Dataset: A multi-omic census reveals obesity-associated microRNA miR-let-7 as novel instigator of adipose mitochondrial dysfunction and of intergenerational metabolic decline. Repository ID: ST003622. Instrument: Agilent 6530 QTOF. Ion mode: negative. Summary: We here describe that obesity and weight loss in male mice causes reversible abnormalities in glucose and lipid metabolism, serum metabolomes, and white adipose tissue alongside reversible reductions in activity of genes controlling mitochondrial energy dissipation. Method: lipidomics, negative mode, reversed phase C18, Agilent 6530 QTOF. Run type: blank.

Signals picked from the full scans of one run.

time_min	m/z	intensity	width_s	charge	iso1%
0.30	233.032	8.8e3	31	-	-
0.30	656.884	7.4e3	5	-	-
0.30	1040.034	4.7e3	2	-	-
0.30	1648.984	3.1e3	30	-	-
0.30	520.912	9.4e3	3	-	-
0.30	384.937	5.9e3	31	-	-
0.48	1035.992	4.2e4	28	-	-
0.53	956.973	1.1e4	27	-	-
0.55	1033.988	1.1e6	28	1	23
0.55	1034.232	8.3e4	27	-	-
0.55	955.971	5.1e4	28	-	-
0.55	957.968	1.7e4	28	-	-
0.55	1036.993	5.7e3	27	-	-
0.57	1340.984	2.3e3	29	1	31
0.59	226.981	1.3e4	27	-	-
0.69	1647.981	8.1e3	29	-	-
0.69	958.971	3.6e3	28	-	-
0.77	232.978	5.9e3	4	-	-
0.77	156.996	5.4e3	6	-	-
0.77	292.033	3.1e3	4	-	-
0.77	121.034	2.2e3	5	-	-
0.77	134.869	1.9e3	5	-	-
0.78	321.212	8.5e3	3	1	22
0.78	365.236	6.4e3	3	1	25
0.78	587.381	6.2e3	3	1	36
0.78	157.126	5.5e3	3	-	-
0.78	895.562	4.9e3	3	1	50
0.78	631.406	4.8e3	3	1	35
0.78	827.493	4.6e3	4	1	49
0.78	225.153	3.6e3	4	-	-
0.78	585.330	3.5e3	12	-	-
0.78	409.262	3.5e3	3	1	35
0.78	253.219	3.2e3	11	-	-
0.78	373.168	1.9e3	2	-	-
0.78	292.170	1.8e3	3	-	-
0.78	871.518	1.8e3	3	-	-
0.78	257.180	1.8e3	3	-	-
0.79	851.536	1.2e4	4	1	47
0.79	239.167	4.6e3	3	-	-
0.79	101.006	2.5e3	6	-	-
0.79	415.308	2.0e3	5	-	-
0.79	155.002	1.9e3	4	-	-
0.80	807.510	1.9e4	5	1	46
0.80	783.466	7.6e3	5	1	41
0.80	499.173	4.2e3	6	1	26
0.80	60.020	3.5e3	6	-	-
0.80	543.356	3.4e3	5	1	30
0.80	218.936	3.2e3	5	-	-
0.80	151.002	2.3e3	6	-	-
0.80	279.235	1.8e3	6	-	-
0.81	584.326	7.6e3	12	-	-
0.81	325.187	6.4e3	5	1	21
0.81	561.154	5.1e3	4	-	-
0.81	216.938	4.1e3	5	-	-
0.82	572.324	5.5e3	9	1	41
0.82	224.029	1.9e3	5	-	-
0.83	763.485	2.6e4	5	1	46
0.83	739.440	9.0e3	6	1	47
0.83	625.165	5.2e3	5	-	-
0.83	233.156	4.4e3	4	-	-
0.83	733.440	2.1e3	7	1	45
0.83	256.239	1.8e3	5	-	-
0.83	962.024	4.4e3	4	-	-
0.84	981.743	2.7e3	3	-	-
0.85	337.209	4.1e3	9	-	-
0.85	1214.179	1.8e3	6	-	-
0.86	719.458	2.5e4	6	1	38
0.86	1062.017	1.8e4	6	1	29
0.86	981.624	1.7e4	5	-	-
0.86	695.414	9.7e3	8	1	42
0.86	1063.019	4.9e3	5	1	31
0.86	1031.977	1.9e3	5	-	-
0.87	980.018	1.2e7	5	1	25
0.87	980.260	1.2e6	5	1	21
0.87	955.971	1.6e5	5	1	20
0.87	983.011	1.3e5	5	1	16
0.87	805.986	8.7e4	5	1	18
0.87	966.000	7.1e4	6	1	22
0.87	982.415	1.8e4	4	-	-
0.87	1079.975	1.5e4	5	1	37
0.87	1010.025	1.4e4	5	1	29
0.87	978.978	7.2e3	5	-	-
0.87	989.390	3.4e3	3	-	-
0.87	1024.039	3.2e3	5	-	-
0.87	1186.148	2.6e3	6	-	-
0.88	1033.988	4.0e5	7	1	21
0.88	1040.037	8.5e3	6	1	32
0.88	994.030	5.8e3	6	-	-
0.88	996.013	4.2e3	6	-	-
0.88	1051.950	3.0e3	5	-	-
0.88	989.040	2.9e3	3	-	-
0.88	697.414	4.3e3	7	1	42
0.89	253.144	2.7e3	7	-	-
0.90	675.431	2.2e4	6	1	42
0.90	171.141	9.0e3	6	-	-
0.91	651.388	1.0e4	7	1	39
0.92	381.234	3.9e3	6	-	-
0.92	689.178	3.1e3	8	1	29
0.92	425.261	2.7e3	6	-	-
0.94	631.404	1.6e4	7	1	40
